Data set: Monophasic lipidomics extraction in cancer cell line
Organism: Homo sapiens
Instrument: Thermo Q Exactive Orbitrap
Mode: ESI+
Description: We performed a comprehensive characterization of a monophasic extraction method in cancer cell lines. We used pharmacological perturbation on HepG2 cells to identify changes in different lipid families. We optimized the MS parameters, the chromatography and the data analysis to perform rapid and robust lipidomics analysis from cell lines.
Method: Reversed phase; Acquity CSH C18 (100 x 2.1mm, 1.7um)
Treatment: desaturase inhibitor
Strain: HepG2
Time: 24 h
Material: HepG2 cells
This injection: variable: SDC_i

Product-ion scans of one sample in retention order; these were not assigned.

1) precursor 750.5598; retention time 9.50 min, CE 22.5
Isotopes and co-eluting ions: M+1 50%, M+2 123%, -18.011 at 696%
88.1121 999
184.0738 64

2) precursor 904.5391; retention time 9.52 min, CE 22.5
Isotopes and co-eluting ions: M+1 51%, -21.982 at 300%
784.5822 999
725.5126 474
601.5135 342
184.0736 290
146.9820 281
86.0964 79
579.5383 62
784.4429 53
198.9673 49
199.0362 43
603.3231 42
373.2214 42

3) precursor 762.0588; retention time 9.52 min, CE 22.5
184.0732 999

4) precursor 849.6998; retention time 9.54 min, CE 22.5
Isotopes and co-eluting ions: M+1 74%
184.0732 999
762.6007 245

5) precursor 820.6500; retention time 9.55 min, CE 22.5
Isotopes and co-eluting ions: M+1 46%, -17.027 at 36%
184.0733 999
762.5945 115

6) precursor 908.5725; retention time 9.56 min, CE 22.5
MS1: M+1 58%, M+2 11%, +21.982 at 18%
810.5992 999
751.5248 430
627.5315 362
146.9818 252
86.0963 106
605.5464 83
90.0671 50

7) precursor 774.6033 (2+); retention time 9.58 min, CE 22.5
184.0733 999
774.6030 258
196.0742 65

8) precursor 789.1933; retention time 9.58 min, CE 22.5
184.0732 999

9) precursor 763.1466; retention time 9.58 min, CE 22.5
184.0733 999

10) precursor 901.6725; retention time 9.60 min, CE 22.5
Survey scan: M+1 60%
184.0734 999
788.6147 220

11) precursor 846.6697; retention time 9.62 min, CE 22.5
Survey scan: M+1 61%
184.0733 999
705.5831 211
788.6133 198

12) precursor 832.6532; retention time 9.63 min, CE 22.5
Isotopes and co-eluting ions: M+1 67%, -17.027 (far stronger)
184.0733 999
788.6183 225

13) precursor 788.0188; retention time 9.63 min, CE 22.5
184.0733 999

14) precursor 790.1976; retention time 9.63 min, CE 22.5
184.0733 999
185.0768 153

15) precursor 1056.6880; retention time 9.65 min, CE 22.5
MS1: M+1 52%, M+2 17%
616.6022 999
634.6141 828
264.2686 776
958.7127 136
604.6024 130
152.8664 73
165.1844 62
110.0418 60
288.2755 60
168.9702 57
83.8709 56

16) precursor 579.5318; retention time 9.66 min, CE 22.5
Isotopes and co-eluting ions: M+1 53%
579.5369 999
109.1012 162
509.9533 91
71.0854 85
95.0854 78

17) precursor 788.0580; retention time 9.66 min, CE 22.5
184.0733 999

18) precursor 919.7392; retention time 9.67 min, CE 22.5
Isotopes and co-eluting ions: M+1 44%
184.0734 999
659.5984 457
788.6161 214

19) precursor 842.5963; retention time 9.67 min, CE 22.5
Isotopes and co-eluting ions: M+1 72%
657.5812 999
369.3365 299
184.0734 183
397.3740 100
102.1258 87
546.3399 77
493.0421 75
105.0515 74
58.9970 64

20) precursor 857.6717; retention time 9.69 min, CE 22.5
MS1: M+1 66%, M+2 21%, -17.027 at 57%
629.5501 999
88.1121 383
341.3049 275

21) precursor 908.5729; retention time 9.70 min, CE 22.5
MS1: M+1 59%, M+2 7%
810.5965 999
751.5252 500
627.5321 385
146.9819 270
184.0734 64
460.8609 49
607.3748 48
589.9891 44
86.0962 44

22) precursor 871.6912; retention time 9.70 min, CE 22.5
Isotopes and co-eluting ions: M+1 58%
102.1279 999
629.5502 586
341.3036 77

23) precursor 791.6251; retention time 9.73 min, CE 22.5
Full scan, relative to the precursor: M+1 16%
184.0734 999
185.0769 293
186.0776 206
791.6280 72
651.5346 45

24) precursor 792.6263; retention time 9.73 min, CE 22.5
651.5323 999
164.0082 725
749.5087 379
184.0733 220
120.9661 187
629.5492 135
185.0772 82
341.3064 68
186.0777 63

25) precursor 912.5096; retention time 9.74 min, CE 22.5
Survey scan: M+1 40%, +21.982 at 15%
814.5333 999

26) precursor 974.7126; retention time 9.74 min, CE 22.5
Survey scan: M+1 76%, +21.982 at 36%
632.5937 999
614.5874 933
264.2681 655
250.2530 476
602.5851 297
956.6863 136
252.2702 111
616.5941 110
238.2518 91
402.4303 86
240.9314 85
516.3483 80
175.0803 72

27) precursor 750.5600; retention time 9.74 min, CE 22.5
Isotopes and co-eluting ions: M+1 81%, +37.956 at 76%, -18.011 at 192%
88.1121 999

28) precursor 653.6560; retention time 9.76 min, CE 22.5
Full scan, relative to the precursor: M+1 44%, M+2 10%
88.1121 999

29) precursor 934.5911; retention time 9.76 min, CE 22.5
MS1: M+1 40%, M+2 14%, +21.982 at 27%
836.6156 999
653.5495 471
777.5446 464
814.5342 435
146.9815 316
641.0395 51
86.0962 47
86.0857 44

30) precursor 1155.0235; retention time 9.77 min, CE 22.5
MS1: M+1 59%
588.5323 999
589.5342 169

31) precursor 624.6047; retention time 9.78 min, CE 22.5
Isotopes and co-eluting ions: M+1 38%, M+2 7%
59.0607 999

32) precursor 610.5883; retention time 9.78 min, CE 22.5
575.5033 999
339.2890 676
311.2579 485
264.2684 426
548.5405 306
313.2736 300
337.2736 239
530.5298 66
236.2371 52
282.2791 49
63.9452 48
95.0855 47
265.2519 43
121.1013 41
237.2204 40

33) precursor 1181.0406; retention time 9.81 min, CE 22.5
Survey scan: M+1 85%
588.5322 999
615.4962 318

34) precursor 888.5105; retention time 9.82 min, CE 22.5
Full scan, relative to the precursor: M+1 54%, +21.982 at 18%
790.5326 999

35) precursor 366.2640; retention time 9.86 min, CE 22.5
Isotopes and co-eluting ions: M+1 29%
88.1121 999
91.2365 40

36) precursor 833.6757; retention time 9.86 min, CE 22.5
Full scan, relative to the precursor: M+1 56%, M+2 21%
605.5502 999
88.1120 286
184.0729 195

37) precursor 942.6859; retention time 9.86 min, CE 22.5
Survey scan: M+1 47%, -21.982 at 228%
942.6851 999
184.0739 151
460.1180 36
245.1528 31
520.4005 30
399.3401 29
288.9840 27
441.9569 27
408.3517 27
87.9859 24
78.0607 23

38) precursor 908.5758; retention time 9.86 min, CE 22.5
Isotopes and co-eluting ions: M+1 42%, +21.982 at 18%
810.5977 999
751.5239 460
627.5296 396
146.9819 109
539.9952 86
558.1100 81
222.8009 78
326.2652 76
152.9863 75
192.1426 70
92.0101 69
93.0913 67
128.9506 65

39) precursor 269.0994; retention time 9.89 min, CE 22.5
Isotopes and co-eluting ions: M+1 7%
269.0991 999
149.0233 62
116.1430 18
170.0874 15
181.9002 14
179.1126 14
84.8734 14
85.8845 13

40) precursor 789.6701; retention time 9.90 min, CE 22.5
184.0733 999
185.0768 134
